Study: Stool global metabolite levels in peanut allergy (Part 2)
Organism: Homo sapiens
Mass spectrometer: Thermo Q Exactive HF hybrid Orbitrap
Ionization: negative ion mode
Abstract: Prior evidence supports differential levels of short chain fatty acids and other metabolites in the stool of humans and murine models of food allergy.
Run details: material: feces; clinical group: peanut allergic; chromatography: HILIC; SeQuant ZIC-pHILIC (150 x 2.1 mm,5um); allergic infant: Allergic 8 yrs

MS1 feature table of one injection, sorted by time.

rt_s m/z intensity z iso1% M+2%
329 166.050 7.1e4 - - -
329 193.017 7.1e4 - - -
329 85.028 7.1e4 - - -
329 174.048 7.0e4 - - -
329 355.104 6.5e4 - - -
329 345.097 5.9e4 - - -
329 174.077 5.6e4 - - -
329 202.108 5.4e4 - - -
329 163.043 5.0e4 - - -
329 100.039 4.5e4 - - -
329 169.013 4.4e4 - - -
329 105.935 4.2e4 - - -
329 301.056 4.2e4 - - -
329 131.071 4.2e4 - - -
329 229.108 3.9e4 - - -
329 192.057 3.9e4 - - -
329 224.103 3.8e4 - - -
329 89.008 3.5e4 - - -
331 212.032 9.3e4 - - -
331 289.166 8.5e4 - - -
331 138.055 7.8e4 - - -
331 184.109 6.9e4 - - -
331 197.067 6.7e4 - - -
331 185.008 5.9e4 - - -
331 235.170 5.7e4 - - -
331 201.076 4.6e4 - - -
331 246.134 4.5e4 - - -
331 296.114 3.9e4 - - -
331 124.039 3.9e4 - - -
331 83.024 3.8e4 - - -
331 237.124 3.8e4 - - -
331 132.045 3.6e4 - - -
331 245.012 3.3e4 - - -
332 146.060 1.9e5 - - -
332 93.034 1.6e5 - - -
332 121.029 1.1e5 - - -
332 122.048 8.4e4 - - -
332 149.060 8.1e4 - - -
332 145.050 7.0e4 - - -
332 171.138 5.4e4 - - -
332 128.035 4.7e4 - - -
332 114.045 4.5e4 - - -
332 138.019 4.2e4 - - -
332 74.993 3.9e4 - - -
332 216.087 3.9e4 - - -
332 287.150 3.8e4 - - -
332 93.000 3.5e4 - - -
333 255.088 1.5e5 - - -
333 145.013 6.1e4 - - -
333 123.901 5.5e4 - - -
333 113.023 5.0e4 - - -
333 80.964 4.4e4 - - -
333 95.979 4.0e4 - - -
333 219.081 3.4e4 - - -
334 115.039 9.2e4 - - -
334 115.076 8.0e4 - - -
334 217.108 7.5e4 - - -
334 80.011 6.9e4 - - -
334 227.067 6.8e4 - - -
334 171.030 5.9e4 - - -
334 148.069 4.1e4 - - -
334 377.121 4.1e4 - - -
334 227.057 3.7e4 - - -
334 154.087 3.6e4 - - -
334 226.018 3.6e4 - - -
334 240.099 3.4e4 - - -
336 229.082 3.8e4 - - -
336 165.978 3.8e4 - - -
336 179.034 3.7e4 - - -
336 250.072 3.4e4 - - -
337 130.087 1.0e5 - - -
337 204.066 9.8e4 - - -
337 135.044 7.4e4 - - -
337 129.055 6.7e4 - - -
337 145.014 6.5e4 - - -
337 167.020 6.5e4 - - -
337 166.050 5.6e4 - - -
337 124.040 5.1e4 - - -
337 122.000 5.1e4 - - -
337 209.013 4.8e4 - - -
337 113.024 4.7e4 - - -
337 219.123 4.6e4 - - -
337 241.144 4.3e4 - - -
337 172.061 3.5e4 - - -
337 114.055 3.5e4 - - -
337 251.103 3.5e4 - - -
337 122.967 3.5e4 - - -
337 93.018 3.4e4 - - -
339 190.098 1.2e5 - - -
339 116.071 7.8e4 - - -
339 192.067 7.0e4 - - -
339 123.901 6.2e4 - - -
339 257.077 4.2e4 - - -
339 167.046 4.1e4 - - -
339 95.979 3.9e4 - - -
339 240.087 3.7e4 - - -
339 198.077 3.6e4 - - -
339 209.102 3.4e4 - - -
339 96.976 3.4e4 - - -
340 143.035 1.1e5 - - -
